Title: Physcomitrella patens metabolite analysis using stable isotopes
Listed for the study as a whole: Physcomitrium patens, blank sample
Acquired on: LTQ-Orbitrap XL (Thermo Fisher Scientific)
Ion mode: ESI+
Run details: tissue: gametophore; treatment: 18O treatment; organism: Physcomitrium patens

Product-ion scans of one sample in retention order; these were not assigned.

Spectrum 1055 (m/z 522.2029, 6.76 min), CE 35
288.8624;2%
324.8260;34%
341.4225;2%
342.0291;2%
342.7108;21%
360.1500;1%
420.3224;2%
437.2471;1%
438.1575;5%
438.8538;1%
450.3260;2%
451.0515;1%
468.4672;3%
486.0782;6%
486.7318;27%
502.9770;3%
503.5991;2%
504.5344;100%

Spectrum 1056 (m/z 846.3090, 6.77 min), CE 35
486.8386;100%
827.8804;52%

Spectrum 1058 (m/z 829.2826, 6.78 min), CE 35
270.9311;2%
289.0339;3%
324.8294;85%
450.7305;1%
485.6809;15%
486.6548;100%
504.1531;7%
504.9039;8%
647.8544;8%
648.7446;56%
666.6498;8%
809.9457;14%
810.8518;77%

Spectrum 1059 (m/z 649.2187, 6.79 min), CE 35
258.3093;1%
259.0914;2%
271.0421;2%
289.0692;11%
324.2061;12%
324.9110;100%
450.3196;1%
486.5870;61%
487.2919;4%
504.7933;2%
604.2848;1%
612.8896;2%
631.5132;1%

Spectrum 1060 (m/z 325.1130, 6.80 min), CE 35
109.0843;6%
127.0672;28%
145.1190;46%
162.9452;100%
247.0598;2%
252.8976;6%
257.8441;1%
258.8405;6%
270.9810;44%
279.0292;1%
288.2217;9%
288.9608;51%
306.2896;2%
307.0554;9%

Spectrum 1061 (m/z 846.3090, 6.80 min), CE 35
648.8586;100%

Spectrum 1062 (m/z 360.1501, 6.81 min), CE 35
145.0852;2%
163.0099;5%
180.0310;6%
198.0737;4%
258.7214;3%
277.0105;3%
288.2753;4%
288.9649;11%
305.3072;1%
306.7384;12%
323.8876;15%
324.8758;100%
342.2317;35%
342.8739;63%
350.9517;3%

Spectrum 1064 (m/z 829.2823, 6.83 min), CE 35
270.8288;3%
288.3101;1%
289.0265;4%
306.9235;1%
323.2405;1%
324.8389;90%
484.1163;1%
485.3779;7%
486.0411;14%
486.6811;100%
503.5750;2%
504.5349;7%
505.1797;2%
648.0666;9%
648.8051;53%
666.4409;9%
667.2091;1%
809.6776;6%
810.6619;86%

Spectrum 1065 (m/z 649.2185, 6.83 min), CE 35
258.7247;4%
270.8586;1%
288.7119;5%
289.3382;2%
306.9990;1%
324.9055;100%
486.0656;4%
486.6752;36%
487.3634;1%
558.6712;2%

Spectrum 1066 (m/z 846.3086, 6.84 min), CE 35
486.7662;100%

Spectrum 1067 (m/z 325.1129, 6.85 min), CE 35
97.0622;9%
99.1018;1%
109.1363;5%
127.0936;28%
145.0430;53%
162.8876;100%
241.0273;1%
246.8994;4%
252.8369;4%
258.9594;4%
260.7472;2%
270.0070;4%
270.9215;36%
278.9743;3%
288.2241;12%
288.9154;54%
296.8681;1%
306.3411;3%
306.9614;12%

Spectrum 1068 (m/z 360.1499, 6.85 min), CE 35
127.1123;3%
145.0276;3%
163.1122;3%
175.2087;6%
180.0523;6%
198.0966;5%
258.2173;1%
259.0207;3%
275.7340;2%
276.7373;5%
287.8134;2%
288.9167;12%
306.6743;13%
322.6955;2%
324.0447;22%
324.8063;100%
340.8390;1%
341.7110;7%
342.7861;100%
350.8823;14%

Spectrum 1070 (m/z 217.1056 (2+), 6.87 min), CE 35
84.1513;4%
130.0382;43%
131.0349;3%
144.2053;3%
152.7070;23%
175.1438;9%
185.7098;32%
186.8120;2%
208.6717;100%
209.7173;3%
268.2267;1%
286.1752;4%
287.2110;1%
304.2257;40%
305.2517;5%
370.1459;4%

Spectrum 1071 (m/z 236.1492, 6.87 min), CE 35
100.9776;4%
103.0123;24%
105.0959;14%
116.0964;1%
119.0017;3%
129.1589;3%
131.0279;100%
141.0675;2%
146.1165;2%
159.1500;30%
162.1431;26%
172.1222;3%
179.0747;9%
188.2252;3%
190.0949;8%
192.1696;2%
194.9980;2%
204.2184;2%
206.0347;2%
218.1020;37%
219.2036;2%
227.2111;6%

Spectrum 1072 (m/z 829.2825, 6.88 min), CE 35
486.4555;60%
487.0872;100%

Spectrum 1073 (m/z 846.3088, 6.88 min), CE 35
325.2477;63%
647.8040;65%
699.4836;82%
817.7893;100%
829.0918;34%

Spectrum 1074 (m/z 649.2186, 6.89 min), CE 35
241.0665;1%
253.1863;1%
258.2060;3%
258.9757;2%
288.8868;11%
324.8511;100%
342.0732;1%
433.3401;10%
434.4072;1%
485.5854;2%
486.8093;42%
512.7247;2%
568.0329;5%
604.2753;2%
612.8528;4%
631.1610;10%

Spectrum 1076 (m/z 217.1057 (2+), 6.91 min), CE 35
84.1326;4%
130.0359;44%
131.0969;3%
144.1821;3%
152.7167;26%
175.1671;11%
185.7334;39%
208.7078;100%
209.7127;3%
241.0730;1%
268.1976;1%
286.1655;4%
287.2416;1%
304.2001;44%
305.2617;6%
370.1253;5%

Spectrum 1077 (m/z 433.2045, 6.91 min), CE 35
175.1254;10%
268.1716;2%
286.2569;5%
304.1543;100%
415.2025;49%

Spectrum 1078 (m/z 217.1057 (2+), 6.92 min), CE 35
84.1415;3%
130.0316;46%
131.2067;2%
144.2159;3%
152.7118;27%
175.1706;10%
185.6272;29%
186.2507;4%
208.7050;100%
268.1143;1%
286.1693;5%
304.2374;42%
305.3011;5%
370.1501;6%

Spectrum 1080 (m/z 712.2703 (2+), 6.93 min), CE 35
286.1469;1%
304.2290;14%
324.2023;1%
324.8842;11%
415.3465;8%
433.2687;100%
486.0687;6%
486.7418;12%
504.3167;2%
648.2657;13%
648.8714;14%
666.2436;5%
666.8926;10%
810.5151;15%
811.1794;5%
972.7351;8%
990.1935;3%
990.8342;6%

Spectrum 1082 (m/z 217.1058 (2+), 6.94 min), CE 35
84.1011;4%
129.9709;46%
131.1016;3%
144.2697;3%
152.7291;27%
175.2161;11%
176.1550;1%
185.6970;36%
186.7340;1%
208.6986;100%
209.7418;3%
241.1803;1%
268.1234;2%
286.1003;4%
287.1087;1%
304.1718;43%
305.3014;5%
306.2639;1%
370.2563;6%
371.3932;1%

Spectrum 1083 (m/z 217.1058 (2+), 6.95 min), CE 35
84.1157;4%
129.9836;47%
131.1440;2%
144.1147;2%
152.6942;28%
175.1743;10%
185.7054;35%
208.6798;100%
268.1473;1%
286.1516;5%
287.1317;1%
304.2133;48%
305.2581;6%
370.2139;5%

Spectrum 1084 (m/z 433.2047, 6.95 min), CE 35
175.1331;10%
268.2941;2%
286.2042;5%
304.1810;100%
415.2235;48%

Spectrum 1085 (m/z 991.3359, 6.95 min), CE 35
663.3093;13%
804.2454;57%
893.4557;28%
919.1410;100%

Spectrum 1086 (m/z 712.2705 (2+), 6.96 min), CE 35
304.2657;20%
324.9506;10%
415.2533;9%
433.2360;100%
485.7446;1%
486.5799;15%
504.6776;2%
647.1364;1%
648.7076;29%
666.5077;10%
810.6660;31%
828.6536;9%
971.5206;1%
972.6163;6%
990.6092;6%

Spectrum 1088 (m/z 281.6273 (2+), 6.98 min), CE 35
130.0489;5%
152.7033;2%
175.1736;1%
185.6780;5%
208.6788;10%
217.1959;100%
218.2097;3%
250.1928;7%
273.1010;14%
273.8359;4%
304.1784;8%
305.1878;1%
370.1612;2%
433.2652;2%

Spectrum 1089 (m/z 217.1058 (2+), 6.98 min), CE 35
84.0986;4%
130.0134;47%
144.1886;4%
152.6747;26%
157.1643;2%
175.2058;12%
185.6429;35%
199.1852;2%
200.1702;12%
208.6282;100%
286.2243;6%
304.2198;50%
370.2594;6%

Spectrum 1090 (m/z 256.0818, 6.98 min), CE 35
124.0969;100%

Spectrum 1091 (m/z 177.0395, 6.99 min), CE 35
95.0931;7%
129.0495;9%
140.9992;100%
158.9677;3%

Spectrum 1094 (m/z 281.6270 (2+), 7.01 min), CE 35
130.0983;6%
152.7318;2%
175.1835;2%
185.6220;4%
208.7250;10%
217.2043;100%
218.1905;3%
250.1673;5%
250.8585;1%
273.2193;17%
304.2158;7%
305.2929;1%
370.2162;2%
433.1794;2%

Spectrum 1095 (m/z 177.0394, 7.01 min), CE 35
95.0819;8%
129.0557;8%
141.0125;100%
158.9021;4%

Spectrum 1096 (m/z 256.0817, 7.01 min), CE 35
124.1561;100%

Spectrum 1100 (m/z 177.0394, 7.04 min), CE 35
95.0834;7%
129.0466;6%
141.0481;100%
159.1644;2%

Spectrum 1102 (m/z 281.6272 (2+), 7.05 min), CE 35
130.0310;6%
152.7312;3%
175.2258;1%
185.7215;4%
208.6134;8%
217.1107;100%
250.1126;6%
273.1001;17%
304.2283;7%
370.1941;1%
433.3058;2%

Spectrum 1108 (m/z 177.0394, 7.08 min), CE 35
95.0823;7%
129.0876;8%
141.0076;100%
158.8698;5%

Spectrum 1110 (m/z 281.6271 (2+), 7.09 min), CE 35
129.9931;6%
134.1318;1%
152.6621;2%
175.2254;1%
185.6931;4%
208.5938;8%
217.1517;100%
250.1257;5%
273.0603;16%
304.2699;8%
370.2580;2%
433.2931;2%

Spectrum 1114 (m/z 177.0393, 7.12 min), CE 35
95.1256;8%
129.1475;8%
134.0817;1%
141.0325;100%
149.1080;2%
158.9721;6%

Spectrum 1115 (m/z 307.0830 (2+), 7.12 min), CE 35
130.0996;79%
176.1649;2%
177.1240;3%
179.1338;2%
231.1721;3%
242.6883;26%
245.0267;2%
260.5638;3%
261.1663;2%
269.6252;30%
270.8024;2%
272.1919;4%
275.6025;45%
288.3352;5%
289.1270;24%
298.5659;81%
355.0925;100%
381.0072;7%
409.0571;13%
466.1960;2%
484.0833;62%
538.2568;14%

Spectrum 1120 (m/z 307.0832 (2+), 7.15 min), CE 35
130.0854;83%
177.0720;4%
231.2043;4%
242.5734;26%
243.2356;4%
245.1226;5%
246.6227;3%
260.6461;4%
269.5904;33%
270.9354;4%
272.0752;4%
275.6117;44%
288.2648;6%
289.0480;45%
290.1868;4%
298.5550;84%
355.0513;100%
381.0354;6%
409.0841;14%
466.1853;3%
484.0846;63%
538.2230;16%

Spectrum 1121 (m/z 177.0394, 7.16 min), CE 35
129.0145;8%
133.0334;3%
134.0574;4%
141.1191;100%
147.0621;2%
148.9920;4%
159.0003;9%

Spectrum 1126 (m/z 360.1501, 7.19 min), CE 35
127.0724;4%
180.0253;7%
198.0928;5%
230.9560;8%
237.1678;3%
244.2375;12%
258.8112;3%
270.0840;3%
272.2231;4%
288.2075;3%
288.9872;9%
295.2385;14%
295.8432;3%
300.2743;8%
306.9459;12%
315.9915;3%
323.7854;11%
324.7839;100%
342.1833;20%
342.7985;62%
350.6672;8%
351.2956;6%

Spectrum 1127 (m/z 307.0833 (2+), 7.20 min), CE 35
130.0945;80%
177.1706;4%
179.0977;3%
231.1343;4%
242.7151;29%
244.9471;7%
260.6754;4%
269.6217;37%
270.9011;5%
272.2273;3%
275.5853;50%
278.6751;3%
288.9626;100%
289.9340;3%
298.5385;83%
355.0583;96%
356.0348;4%
381.1067;6%
409.1538;16%
484.0659;71%
484.9908;2%
538.1635;15%

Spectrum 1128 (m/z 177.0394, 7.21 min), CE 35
95.0691;8%
113.1046;1%
129.0788;9%
131.1344;2%
132.1703;1%
132.9858;10%
134.0214;9%
141.0002;100%
147.0556;7%
149.0276;10%
154.2030;1%
158.9769;18%
163.1327;2%

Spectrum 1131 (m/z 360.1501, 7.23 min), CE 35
127.0708;4%
145.0266;4%
162.9607;4%
180.0569;5%
198.1370;6%
231.0692;7%
244.0852;8%
258.9448;3%
272.1920;4%
276.1862;4%
276.9020;5%
289.0878;11%
295.2625;9%
300.0605;10%
306.2514;7%
306.9561;9%
315.9713;3%
324.0722;28%
324.8197;100%
341.3734;3%
342.0265;17%
342.8424;88%

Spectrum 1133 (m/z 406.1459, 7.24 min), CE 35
130.1387;3%
148.0709;19%
214.0920;2%
231.0706;1%
259.0855;2%
260.1307;2%
277.0827;100%
342.9293;1%
388.1570;3%

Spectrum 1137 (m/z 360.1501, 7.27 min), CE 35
127.1100;3%
144.9136;4%
163.0414;4%
180.1565;4%
198.0781;4%
231.0535;3%
244.2278;2%
259.1937;1%
276.8085;6%
288.0633;2%
288.9610;14%
300.2666;3%
306.0345;6%
306.8164;9%
316.0188;1%
323.2439;4%
323.9218;7%
324.8299;100%
340.6757;3%
342.2344;30%
342.9012;71%
350.7222;3%

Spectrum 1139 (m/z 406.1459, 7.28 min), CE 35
130.1709;3%
148.1291;18%
214.0771;2%
259.2486;1%
260.2208;2%
277.1091;100%
343.0492;1%
388.1640;4%

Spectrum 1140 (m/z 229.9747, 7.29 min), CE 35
114.1063;18%
127.0752;1%
140.0024;5%
142.1546;7%
157.8165;19%
167.9897;44%
183.9913;100%
186.0830;20%
188.9508;4%
201.1770;1%
201.8881;2%
206.8147;1%
211.8145;15%

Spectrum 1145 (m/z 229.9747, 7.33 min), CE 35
114.0681;19%
127.0359;1%
140.0716;6%
142.1340;9%
157.8466;20%
168.1156;45%
170.1110;2%
183.9877;100%
186.0515;19%
188.9315;4%
201.0507;1%
201.8764;4%
212.0936;11%
213.1048;1%

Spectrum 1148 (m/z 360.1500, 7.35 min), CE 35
127.1228;3%
144.9599;3%
162.8339;4%
180.0490;7%
181.1214;1%
198.0990;9%
258.8928;6%
270.2437;2%
271.0356;1%
276.0160;3%
276.8315;6%
288.3362;8%
289.0609;13%
306.2566;6%
306.9865;13%
314.9653;2%
322.7480;3%
341.1971;6%
342.1245;28%
342.8553;100%

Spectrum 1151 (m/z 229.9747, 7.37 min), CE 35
114.0506;18%
127.0927;1%
140.0837;5%
142.1027;11%
157.8326;19%
168.0877;46%
170.0218;1%
183.9249;100%
186.1671;16%
188.9254;5%
201.8208;3%
206.9488;1%
211.2539;3%
212.0559;15%

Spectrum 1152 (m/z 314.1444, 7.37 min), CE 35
114.1061;2%
117.0511;9%
134.9712;100%
184.1259;1%
197.0221;1%
250.8986;4%
257.2708;1%
269.3100;3%
272.9315;3%
277.9281;3%
278.6964;19%
286.0483;5%
294.8091;6%
295.9929;27%
296.7549;70%

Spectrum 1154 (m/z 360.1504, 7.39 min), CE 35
144.9658;2%
163.0331;3%
180.1234;5%
198.1329;6%
258.9246;3%
276.7599;5%
288.2472;3%
288.8921;10%
306.0156;3%
306.8840;9%
322.9013;2%
323.9449;11%
324.8422;100%
340.2765;1%
342.1983;11%
342.8910;77%

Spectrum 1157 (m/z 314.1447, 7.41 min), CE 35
117.1263;10%
135.0365;97%
196.0477;1%
255.2432;1%
267.9715;1%
272.8634;2%
278.1049;3%
278.8738;20%
286.0950;3%
294.7544;2%
296.7171;100%

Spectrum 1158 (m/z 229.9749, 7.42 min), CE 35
114.0098;19%
124.0764;1%
140.0675;6%
142.1353;14%
157.8935;22%
168.0003;51%
170.0925;1%
183.9279;100%
185.9955;18%
189.0602;4%
202.0179;4%
206.8846;2%
211.2505;4%
211.9726;11%

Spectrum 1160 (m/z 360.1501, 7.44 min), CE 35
127.0999;2%
144.9673;2%
163.0812;3%
180.0667;5%
198.0865;7%
258.8433;4%
270.9869;1%
276.7959;5%
288.2228;3%
288.9863;9%
305.7931;2%
306.7756;13%
323.8982;14%
324.6931;100%
340.3974;1%
342.2673;25%
342.8678;71%

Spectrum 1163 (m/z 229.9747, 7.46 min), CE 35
114.0099;20%
140.0653;5%
142.1049;9%
157.8854;19%
167.9742;47%
183.9794;100%
186.0684;17%
189.0240;2%
202.1055;3%
207.0219;2%
211.8443;14%

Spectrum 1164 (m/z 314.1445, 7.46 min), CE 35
113.9865;2%
116.9796;6%
135.0918;100%
247.2389;1%
255.2663;2%
269.0830;2%
270.0071;2%
271.0593;1%
272.7119;4%
283.1536;2%
286.1264;7%
294.2745;3%
295.2992;4%
295.9711;22%
296.7905;76%

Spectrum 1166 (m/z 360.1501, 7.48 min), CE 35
127.1098;3%
145.0003;2%
163.0598;2%
180.0315;5%
198.0844;6%
258.7924;3%
270.9374;2%
276.0337;2%
276.8255;6%
288.3479;3%
289.0507;11%
305.9300;2%
306.8614;11%
322.9403;2%
324.0413;19%
324.7357;100%
340.6709;3%
342.0671;22%
342.8385;90%

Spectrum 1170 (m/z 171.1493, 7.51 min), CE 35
72.0935;100%
79.0828;1%
84.0083;2%
101.1404;9%
108.9974;6%
113.0119;2%
113.9859;1%
115.1077;2%
124.1453;3%
125.1099;19%
127.1056;6%
129.0719;5%
130.0403;12%
135.0340;6%
140.9448;16%
142.9576;6%
148.0754;4%
150.1279;4%
153.1467;53%
153.9592;2%
156.1952;3%

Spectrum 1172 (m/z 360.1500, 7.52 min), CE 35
127.0706;3%
145.0161;2%
162.9689;4%
179.9944;6%
198.0063;6%
270.8138;2%
288.2299;2%
288.9669;12%
306.0106;3%
306.8754;14%
314.8792;1%
315.8719;1%
323.0070;3%
324.1834;29%
324.8132;100%
325.7363;1%
339.8258;1%
340.8816;4%
341.9440;19%
342.8603;97%

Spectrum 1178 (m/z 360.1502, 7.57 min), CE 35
127.0281;2%
145.1111;2%
163.0537;3%
180.0554;6%
180.9886;1%
198.0966;5%
259.0738;2%
271.2098;1%
288.7937;11%
306.6904;12%
315.9230;1%
322.8466;3%
323.9227;12%
324.7464;100%
340.1614;2%
341.0174;3%
341.7133;5%
342.7111;95%
